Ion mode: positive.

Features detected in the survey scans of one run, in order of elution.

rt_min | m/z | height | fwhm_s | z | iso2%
14.32 | 550.525 | 2.4e1 | 12 | - | -
14.32 | 157.083 | 1.6e1 | 5 | - | -
14.32 | 117.960 | 1.2e1 | 8 | - | -
14.32 | 541.550 | 1.1e1 | 4 | - | -
14.32 | 145.956 | 3.9e1 | 10 | - | -
14.32 | 604.585 | 1.4e1 | 6 | - | -
14.32 | 101.011 | 1.1e1 | 7 | - | -
14.32 | 616.572 | 1.0e1 | 4 | - | -
14.33 | 101.071 | 4.0e1 | 15 | - | -
14.33 | 487.361 | 2.6e1 | 4 | - | -
14.33 | 284.908 | 2.4e1 | 4 | - | -
14.33 | 141.956 | 2.1e1 | 5 | - | -
14.33 | 522.503 | 1.8e1 | 7 | - | -
14.33 | 534.494 | 1.5e1 | 4 | - | -
14.33 | 575.418 | 1.4e1 | 4 | - | -
14.33 | 558.511 | 1.2e1 | 4 | - | -
14.33 | 540.447 | 1.0e1 | 4 | - | -
14.34 | 182.963 | 5.8e1 | 6 | - | -
14.34 | 520.484 | 2.0e1 | 10 | - | -
14.34 | 481.466 | 1.6e1 | 8 | - | -
14.35 | 243.886 | 5.2e1 | 10 | - | -
14.35 | 554.552 | 2.0e1 | 5 | - | -
14.36 | 142.987 | 2.8e1 | 14 | - | -
14.36 | 594.594 | 2.1e1 | 5 | - | -
14.36 | 165.988 | 2.1e1 | 9 | - | -
14.36 | 138.973 | 1.9e1 | 4 | - | -
14.36 | 158.958 | 1.7e1 | 8 | - | -
14.36 | 662.654 | 1.2e1 | 11 | - | -
14.37 | 478.440 | 2.1e1 | 5 | - | -
14.38 | 110.015 | 2.0e1 | 3 | - | -
14.38 | 602.557 | 1.2e1 | 4 | - | -
14.38 | 178.988 | 1.1e1 | 4 | - | -
14.38 | 465.403 | 1.1e1 | 5 | - | -
14.39 | 141.980 | 4.9e1 | 8 | - | -
14.39 | 504.455 | 2.2e1 | 7 | 1 | -
14.39 | 630.580 | 1.4e1 | 6 | - | -
14.39 | 311.249 | 1.3e1 | 5 | - | -
14.39 | 572.508 | 1.0e1 | 6 | - | -
14.40 | 590.557 | 2.2e1 | 5 | - | -
14.40 | 562.527 | 1.8e1 | 9 | - | -
14.40 | 101.509 | 1.5e1 | 8 | - | -
14.41 | 140.995 | 5.4e1 | 22 | - | -
14.41 | 546.491 | 1.9e1 | 3 | - | -
14.41 | 158.963 | 1.7e1 | 8 | - | -
14.41 | 608.615 | 1.7e1 | 6 | - | -
14.41 | 183.963 | 1.4e1 | 4 | - | -
14.41 | 650.657 | 1.1e1 | 7 | - | -
14.42 | 138.976 | 2.0e1 | 3 | - | -
14.43 | 648.626 | 1.2e1 | 5 | - | -
14.44 | 443.332 | 2.9e1 | 4 | 1 | -
14.44 | 522.490 | 1.9e1 | 3 | - | -
14.44 | 484.478 | 1.7e1 | 5 | - | -
14.44 | 563.544 | 1.3e1 | 5 | - | -
14.45 | 182.962 | 6.2e1 | 8 | 1 | -
14.45 | 566.553 | 2.5e1 | 5 | - | -
14.45 | 492.452 | 2.4e1 | 10 | 1 | -
14.45 | 514.512 | 1.4e1 | 3 | - | -
14.46 | 101.506 | 1.4e1 | 12 | - | -
14.47 | 399.314 | 2.9e1 | 6 | - | -
14.47 | 580.569 | 2.4e1 | 5 | - | -
14.47 | 138.971 | 1.7e1 | 5 | - | -
14.47 | 502.429 | 1.2e1 | 7 | - | -
14.47 | 526.535 | 1.2e1 | 3 | - | -
14.48 | 522.499 | 2.3e1 | 3 | - | -
14.49 | 182.960 | 5.5e1 | 4 | 1 | -
14.49 | 465.264 | 4.3e1 | 7 | - | -
14.49 | 464.410 | 1.5e1 | 5 | - | -
14.49 | 286.902 | 1.3e1 | 2 | - | -
14.49 | 578.568 | 2.5e1 | 3 | - | -
14.49 | 636.630 | 2.1e1 | 5 | - | -
14.49 | 596.605 | 2.1e1 | 7 | - | -
14.49 | 576.529 | 1.9e1 | 6 | - | -
14.49 | 644.611 | 1.8e1 | 4 | - | -
14.49 | 546.503 | 1.7e1 | 6 | - | -
14.49 | 507.473 | 1.3e1 | 3 | - | -
14.49 | 516.458 | 1.2e1 | 5 | - | -
14.49 | 101.007 | 1.1e1 | 4 | - | -
14.49 | 537.520 | 1.0e1 | 5 | - | -
14.50 | 113.965 | 1.4e1 | 13 | - | -
14.51 | 504.453 | 2.0e1 | 4 | - | -
14.51 | 690.685 | 1.3e1 | 7 | - | -
14.51 | 617.582 | 1.3e1 | 3 | - | -
14.51 | 438.402 | 1.3e1 | 4 | - | -
14.51 | 165.993 | 1.2e1 | 5 | - | -
14.51 | 549.516 | 1.0e1 | 5 | - | -
14.52 | 506.469 | 2.9e1 | 6 | - | -
14.52 | 540.545 | 2.8e1 | 4 | - | -
14.52 | 510.494 | 2.3e1 | 7 | - | -
14.52 | 468.452 | 2.2e1 | 5 | - | -
14.52 | 558.507 | 1.5e1 | 3 | - | -
14.52 | 600.526 | 1.4e1 | 3 | - | -
14.52 | 313.905 | 1.0e1 | 5 | - | -
14.53 | 284.914 | 2.2e1 | 8 | - | -
14.53 | 618.581 | 1.9e1 | 4 | - | -
14.53 | 478.439 | 1.8e1 | 6 | - | -
14.53 | 656.627 | 1.1e1 | 5 | - | -
14.54 | 182.959 | 5.7e1 | 6 | - | -
14.54 | 580.570 | 2.7e1 | 5 | - | -
14.54 | 562.528 | 2.9e1 | 5 | - | -
14.54 | 483.461 | 1.4e1 | 4 | - | -
14.54 | 551.524 | 1.4e1 | 3 | - | -
14.54 | 488.413 | 1.3e1 | 7 | - | -
14.55 | 482.465 | 2.8e1 | 5 | - | -
14.55 | 660.637 | 1.8e1 | 5 | - | -
14.55 | 602.564 | 1.6e1 | 5 | - | -
14.55 | 613.643 | 1.0e1 | 4 | - | -
14.56 | 141.985 | 4.3e1 | 6 | - | -
14.56 | 578.563 | 3.2e1 | 8 | - | -
14.56 | 588.543 | 2.0e1 | 9 | - | -
14.56 | 530.461 | 1.4e1 | 7 | - | -
14.56 | 586.545 | 1.3e1 | 5 | - | -
14.56 | 456.445 | 1.3e1 | 6 | - | -
14.57 | 548.515 | 2.5e1 | 8 | - | -
14.58 | 566.565 | 4.3e1 | 5 | - | -
14.58 | 504.457 | 1.5e1 | 5 | - | -
14.58 | 589.537 | 1.5e1 | 3 | - | -
14.58 | 644.599 | 1.4e1 | 4 | - | -
14.58 | 595.588 | 1.2e1 | 4 | - | -
14.59 | 468.458 | 2.4e1 | 3 | - | -
14.59 | 145.955 | 2.3e1 | 2 | - | -
14.59 | 147.949 | 1.3e1 | 3 | - | -
14.59 | 101.012 | 1.2e1 | 3 | - | -
14.59 | 555.556 | 1.0e1 | 7 | - | -
14.60 | 552.538 | 3.1e1 | 4 | - | -
14.60 | 534.497 | 2.4e1 | 5 | - | -
14.60 | 618.591 | 2.2e1 | 9 | - | -
14.60 | 457.311 | 1.9e1 | 2 | - | -
14.60 | 605.588 | 1.5e1 | 3 | - | -
14.61 | 110.017 | 2.5e1 | 13 | - | -
14.61 | 493.455 | 1.6e1 | 6 | - | -
14.62 | 466.441 | 3.0e1 | 7 | - | -
14.62 | 594.592 | 2.7e1 | 4 | - | -
14.62 | 114.017 | 1.1e1 | 10 | - | -
14.63 | 101.071 | 3.5e1 | 14 | - | -
14.63 | 582.589 | 2.6e1 | 6 | - | -
14.63 | 616.565 | 1.9e1 | 6 | - | -
14.63 | 650.654 | 1.7e1 | 3 | - | -
14.63 | 465.417 | 1.1e1 | 10 | - | -
14.63 | 527.528 | 1.1e1 | 8 | - | -
14.64 | 447.250 | 5.0e1 | 13 | - | -
14.64 | 142.992 | 2.3e1 | 5 | - | -
14.64 | 138.975 | 1.9e1 | 2 | - | -
14.64 | 470.466 | 1.8e1 | 6 | - | -
14.64 | 649.636 | 1.2e1 | 6 | - | -
14.64 | 442.434 | 1.1e1 | 3 | - | -
14.65 | 144.979 | 1.6e1 | 8 | - | -
14.65 | 507.468 | 1.5e1 | 4 | - | -
14.65 | 619.588 | 1.5e1 | 4 | - | -
14.65 | 611.616 | 1.1e1 | 4 | - | -
14.65 | 647.638 | 1.0e1 | 4 | - | -
14.66 | 223.988 | 4.4e1 | 33 | - | -
14.66 | 566.552 | 3.0e1 | 10 | - | -
14.66 | 546.507 | 2.6e1 | 8 | - | -
14.66 | 145.955 | 2.6e1 | 5 | - | -
14.66 | 554.559 | 2.5e1 | 9 | - | -
14.67 | 522.507 | 3.4e1 | 4 | - | -
14.67 | 580.576 | 3.3e1 | 3 | - | -
14.67 | 606.594 | 3.1e1 | 9 | - | -
14.67 | 659.286 | 2.7e1 | 4 | - | -
14.67 | 466.434 | 2.3e1 | 3 | - | -
14.67 | 101.010 | 1.4e1 | 8 | - | -
14.68 | 637.294 | 5.7e1 | 5 | - | -
14.68 | 506.466 | 3.2e1 | 9 | - | -
14.68 | 518.471 | 3.0e1 | 6 | - | -
14.68 | 537.516 | 2.2e1 | 12 | - | -
14.68 | 692.695 | 1.1e1 | 5 | - | -
14.69 | 637.311 | 5.1e1 | 7 | - | -
14.69 | 564.552 | 3.7e1 | 5 | - | -
14.69 | 636.644 | 2.6e1 | 3 | - | -
14.69 | 620.614 | 2.4e1 | 3 | - | -
14.69 | 600.544 | 1.1e1 | 2 | - | -
14.70 | 552.546 | 3.2e1 | 10 | - | -
14.70 | 604.576 | 3.0e1 | 15 | - | -
14.70 | 596.583 | 2.7e1 | 5 | - | -
14.70 | 574.532 | 2.5e1 | 3 | - | -
14.70 | 602.556 | 1.9e1 | 10 | - | -
14.70 | 464.420 | 1.7e1 | 13 | - | -
14.70 | 927.256 | 1.0e1 | 4 | - | -
14.70 | 447.249 | 5.1e1 | 5 | - | -
14.70 | 480.455 | 3.7e1 | 17 | - | -
14.70 | 620.594 | 2.6e1 | 6 | - | -
14.70 | 630.591 | 2.0e1 | 9 | - | -
14.70 | 633.610 | 1.6e1 | 5 | - | -
14.70 | 541.545 | 1.4e1 | 5 | - | -
14.70 | 647.611 | 1.0e1 | 5 | - | -
14.71 | 465.257 | 5.7e1 | 27 | - | -
14.71 | 534.502 | 3.0e1 | 5 | - | -
14.71 | 576.549 | 2.8e1 | 7 | - | -
14.71 | 478.433 | 2.4e1 | 4 | - | -
14.71 | 110.017 | 1.9e1 | 10 | - | -
14.71 | 628.565 | 1.9e1 | 5 | - | -
14.71 | 539.196 | 1.6e1 | 5 | - | -
14.71 | 549.514 | 1.6e1 | 4 | - | -
14.71 | 519.458 | 1.2e1 | 6 | - | -
14.73 | 494.474 | 4.4e1 | 16 | - | -
14.73 | 592.574 | 3.8e1 | 6 | - | -
14.73 | 580.588 | 3.5e1 | 6 | - | -
14.73 | 568.571 | 3.4e1 | 5 | - | -
14.73 | 616.578 | 1.9e1 | 5 | - | -
14.73 | 137.964 | 1.3e1 | 5 | - | -
14.73 | 666.663 | 1.1e1 | 6 | - | -
14.74 | 243.883 | 5.8e1 | 11 | - | -
14.74 | 524.518 | 3.0e1 | 11 | - | -
14.74 | 115.962 | 2.7e1 | 9 | - | -
14.74 | 610.625 | 2.6e1 | 4 | - | -
14.74 | 582.587 | 2.5e1 | 4 | - | -
14.74 | 456.459 | 1.8e1 | 6 | - | -
14.74 | 513.514 | 1.4e1 | 7 | - | -
14.74 | 511.497 | 1.4e1 | 3 | - | -
14.75 | 578.558 | 3.4e1 | 4 | - | -
14.75 | 504.458 | 2.6e1 | 7 | - | -
14.75 | 141.955 | 1.9e1 | 12 | - | -
14.75 | 505.455 | 1.4e1 | 3 | - | -
14.76 | 468.450 | 3.7e1 | 9 | - | -
14.76 | 157.082 | 2.4e1 | 9 | - | -
14.76 | 623.621 | 1.7e1 | 4 | - | -
14.76 | 101.071 | 3.3e1 | 6 | - | -
14.76 | 591.568 | 2.3e1 | 5 | - | -
14.76 | 165.988 | 1.5e1 | 5 | - | -
14.77 | 498.501 | 2.8e1 | 8 | - | -
14.77 | 509.482 | 2.2e1 | 12 | - | -
14.77 | 487.348 | 1.7e1 | 3 | - | -
14.77 | 600.532 | 1.4e1 | 4 | - | -
14.77 | 355.280 | 1.4e1 | 4 | - | -
14.78 | 564.550 | 4.0e1 | 7 | - | -
14.78 | 535.508 | 2.0e1 | 7 | - | -
14.79 | 141.984 | 4.9e1 | 10 | - | -
14.79 | 496.475 | 4.2e1 | 5 | 1 | -
14.79 | 636.631 | 3.6e1 | 4 | - | -
14.79 | 576.546 | 3.0e1 | 3 | 1 | -
14.79 | 646.631 | 2.6e1 | 12 | - | -
14.79 | 541.191 | 1.7e1 | 14 | - | -
14.79 | 674.654 | 1.6e1 | 5 | - | -
14.79 | 615.548 | 1.2e1 | 6 | - | -
14.80 | 550.526 | 4.3e1 | 4 | - | -
14.80 | 520.491 | 4.2e1 | 6 | - | -
14.80 | 526.522 | 3.1e1 | 6 | - | -
14.80 | 490.430 | 2.2e1 | 6 | - | -
14.81 | 524.508 | 4.4e1 | 12 | - | -
14.81 | 554.567 | 3.7e1 | 5 | - | -
14.81 | 492.450 | 3.1e1 | 23 | - | -
14.81 | 498.493 | 2.5e1 | 3 | - | -
14.81 | 565.545 | 2.4e1 | 10 | - | -
14.81 | 603.558 | 1.9e1 | 4 | - | -
14.81 | 702.689 | 1.3e1 | 4 | - | -
14.81 | 291.885 | 1.1e1 | 3 | - | -
14.81 | 399.303 | 1.1e1 | 5 | - | -
14.81 | 511.508 | 1.7e1 | 4 | - | -
14.81 | 637.622 | 1.3e1 | 3 | - | -
14.81 | 698.648 | 1.0e1 | 4 | - | -
14.82 | 546.491 | 4.0e1 | 3 | - | -
14.82 | 241.887 | 2.3e1 | 4 | - | -
14.82 | 539.532 | 1.5e1 | 8 | - | -
14.82 | 270.092 | 1.4e1 | 6 | - | -
14.83 | 624.640 | 3.9e1 | 6 | - | -
14.83 | 592.579 | 3.6e1 | 3 | - | -
14.83 | 514.532 | 1.7e1 | 6 | - | -
14.83 | 556.491 | 1.5e1 | 8 | - | -
14.83 | 513.506 | 1.2e1 | 3 | - | -
14.84 | 182.965 | 5.8e1 | 7 | - | -
14.84 | 186.978 | 4.3e1 | 7 | - | -
14.84 | 510.494 | 3.7e1 | 4 | - | -
14.84 | 115.964 | 2.6e1 | 5 | - | -
14.84 | 535.487 | 2.3e1 | 4 | - | -
14.84 | 470.463 | 2.2e1 | 3 | 1 | -
14.84 | 600.539 | 2.2e1 | 4 | - | -
14.84 | 623.638 | 2.1e1 | 5 | - | -
14.84 | 528.535 | 1.9e1 | 10 | - | -
14.85 | 588.548 | 3.0e1 | 4 | - | -
14.85 | 662.651 | 2.4e1 | 4 | - | -
14.85 | 454.431 | 2.1e1 | 12 | - | -
14.85 | 579.567 | 1.6e1 | 4 | - | -
14.85 | 583.598 | 1.0e1 | 5 | - | -
14.86 | 282.276 | 5.2e1 | 7 | - | -
14.86 | 650.635 | 2.7e1 | 7 | - | -
14.86 | 286.906 | 1.7e1 | 10 | - | -
14.87 | 608.608 | 3.7e1 | 17 | - | -
14.87 | 593.580 | 2.8e1 | 4 | - | -
14.87 | 650.652 | 2.7e1 | 4 | - | -
14.87 | 636.642 | 2.6e1 | 6 | - | -
14.87 | 595.592 | 2.0e1 | 2 | - | -
14.87 | 628.571 | 1.8e1 | 3 | - | -
14.87 | 541.556 | 1.7e1 | 6 | - | -
14.87 | 690.680 | 1.6e1 | 3 | - | -
14.87 | 114.012 | 1.5e1 | 5 | - | -
14.87 | 556.588 | 1.2e1 | 3 | - | -
14.87 | 186.980 | 4.3e1 | 3 | - | -
14.87 | 145.955 | 4.2e1 | 4 | - | -
14.87 | 540.541 | 3.7e1 | 11 | - | -
14.87 | 560.506 | 3.2e1 | 6 | - | -
14.87 | 504.452 | 2.6e1 | 5 | - | -
14.87 | 456.452 | 1.7e1 | 8 | - | -
14.87 | 633.615 | 1.6e1 | 4 | - | -
14.87 | 101.010 | 1.4e1 | 4 | - | -
14.88 | 580.575 | 5.5e1 | 8 | - | -
14.88 | 534.494 | 5.0e1 | 14 | 1 | -
14.88 | 562.525 | 4.1e1 | 9 | - | -
14.88 | 546.499 | 3.5e1 | 4 | - | -
14.88 | 544.478 | 2.3e1 | 6 | - | -
14.88 | 638.661 | 2.1e1 | 4 | - | -
14.88 | 575.548 | 1.7e1 | 3 | - | -
14.88 | 651.684 | 1.7e1 | 5 | - | -
14.88 | 657.612 | 1.5e1 | 8 | - | -
14.88 | 666.668 | 1.4e1 | 3 | - | -
14.89 | 550.530 | 5.8e1 | 7 | - | -
14.89 | 496.487 | 5.0e1 | 5 | - | -
14.89 | 630.592 | 3.3e1 | 5 | 1 | -
14.89 | 284.914 | 3.2e1 | 4 | - | -
14.89 | 558.500 | 3.0e1 | 5 | - | -
14.89 | 495.480 | 2.5e1 | 6 | - | -
14.89 | 621.603 | 2.3e1 | 10 | - | -
14.89 | 533.499 | 1.8e1 | 3 | - | -
14.89 | 113.967 | 1.5e1 | 7 | - | -
14.90 | 582.590 | 4.2e1 | 3 | - | -
14.90 | 532.480 | 3.7e1 | 6 | - | -
14.90 | 478.444 | 2.3e1 | 4 | - | -
14.90 | 507.463 | 2.3e1 | 7 | - | -
14.90 | 244.888 | 1.7e1 | 4 | - | -
14.91 | 594.578 | 3.8e1 | 5 | - | -
14.91 | 504.443 | 3.0e1 | 6 | - | -
14.91 | 539.190 | 2.4e1 | 4 | - | -
14.91 | 224.987 | 1.6e1 | 4 | - | -
14.91 | 215.887 | 1.0e1 | 6 | - | -
14.92 | 447.246 | 5.2e1 | 8 | - | -
14.92 | 538.527 | 4.8e1 | 9 | - | -
14.92 | 578.560 | 4.6e1 | 7 | - | -
14.92 | 605.589 | 2.4e1 | 4 | - | -
14.92 | 639.640 | 1.6e1 | 3 | - | -
14.92 | 508.259 | 1.3e1 | 4 | - | -
14.92 | 566.561 | 5.7e1 | 15 | - | -
14.92 | 313.268 | 3.4e1 | 5 | - | -
14.92 | 530.461 | 2.6e1 | 3 | - | -
14.92 | 497.485 | 2.4e1 | 5 | - | -
14.92 | 617.566 | 1.9e1 | 8 | - | -
14.92 | 663.668 | 1.4e1 | 5 | - | -
14.92 | 462.405 | 1.0e1 | 5 | - | -
14.93 | 606.594 | 4.8e1 | 5 | - | -
14.93 | 526.528 | 3.8e1 | 14 | - | -
14.93 | 602.555 | 3.3e1 | 7 | - | -
14.93 | 624.634 | 3.1e1 | 3 | - | -
14.93 | 110.020 | 2.5e1 | 4 | - | -
14.93 | 565.548 | 2.0e1 | 6 | - | -
14.93 | 716.694 | 1.5e1 | 5 | - | -
14.94 | 588.540 | 3.8e1 | 3 | - | -
14.94 | 634.634 | 3.3e1 | 4 | - | -
14.94 | 547.500 | 2.0e1 | 4 | - | -
14.94 | 490.443 | 1.9e1 | 7 | - | -
14.95 | 510.495 | 6.8e1 | 4 | - | -
14.95 | 550.522 | 4.7e1 | 6 | - | -
14.95 | 142.991 | 3.4e1 | 15 | - | -
14.95 | 541.197 | 2.5e1 | 5 | - | -
14.95 | 609.617 | 2.0e1 | 10 | - | -
14.95 | 137.963 | 1.7e1 | 6 | - | -
14.96 | 482.462 | 5.0e1 | 4 | - | -
14.96 | 549.510 | 3.2e1 | 5 | - | -
14.96 | 165.988 | 3.1e1 | 6 | - | -
14.97 | 223.986 | 5.0e1 | 8 | - | -
14.97 | 618.596 | 4.4e1 | 8 | - | -
14.97 | 582.575 | 3.7e1 | 4 | - | -
14.97 | 313.263 | 2.9e1 | 4 | - | -
14.97 | 509.475 | 2.4e1 | 4 | - | -
14.97 | 633.622 | 2.2e1 | 5 | - | -
14.97 | 589.554 | 2.0e1 | 5 | - | -
14.97 | 700.660 | 1.5e1 | 4 | - | -
14.97 | 528.547 | 1.4e1 | 3 | - | -
14.97 | 661.641 | 1.4e1 | 2 | - | -
14.97 | 675.662 | 1.3e1 | 6 | - | -
14.98 | 182.962 | 7.3e1 | 11 | - | -
14.98 | 633.601 | 2.8e1 | 7 | - | -
14.98 | 484.475 | 2.7e1 | 12 | - | -
14.98 | 579.563 | 2.7e1 | 3 | - | -
14.98 | 553.549 | 2.6e1 | 9 | - | -
14.98 | 676.659 | 2.1e1 | 3 | - | -
14.98 | 710.648 | 1.1e1 | 4 | - | -
14.98 | 592.575 | 4.8e1 | 7 | - | -
14.98 | 546.491 | 4.7e1 | 8 | - | -
14.98 | 554.561 | 3.8e1 | 5 | - | -
14.98 | 245.880 | 3.6e1 | 5 | - | -
14.98 | 539.537 | 2.0e1 | 4 | - | -
14.98 | 137.966 | 1.8e1 | 8 | - | -
14.98 | 559.498 | 1.3e1 | 5 | - | -
14.99 | 522.494 | 6.6e1 | 13 | - | -
14.99 | 538.522 | 5.1e1 | 3 | - | -
14.99 | 608.613 | 4.4e1 | 6 | - | -
14.99 | 620.609 | 4.3e1 | 6 | - | -
14.99 | 532.489 | 3.7e1 | 5 | - | -
14.99 | 575.531 | 2.4e1 | 9 | - | -
14.99 | 541.191 | 2.0e1 | 3 | - | -
15.00 | 494.471 | 5.0e1 | 5 | - | -
15.00 | 572.501 | 2.7e1 | 6 | - | -
15.00 | 623.615 | 2.3e1 | 4 | - | -
15.00 | 114.012 | 2.1e1 | 3 | - | -
15.00 | 286.898 | 1.8e1 | 4 | - | -
15.00 | 519.459 | 1.8e1 | 6 | - | -
15.00 | 657.589 | 1.3e1 | 4 | - | -
15.01 | 648.637 | 4.1e1 | 8 | - | -
15.01 | 591.568 | 2.8e1 | 5 | - | -
15.01 | 563.528 | 2.7e1 | 5 | - | -
15.01 | 607.586 | 2.3e1 | 4 | - | -
15.01 | 158.965 | 1.4e1 | 5 | - | -
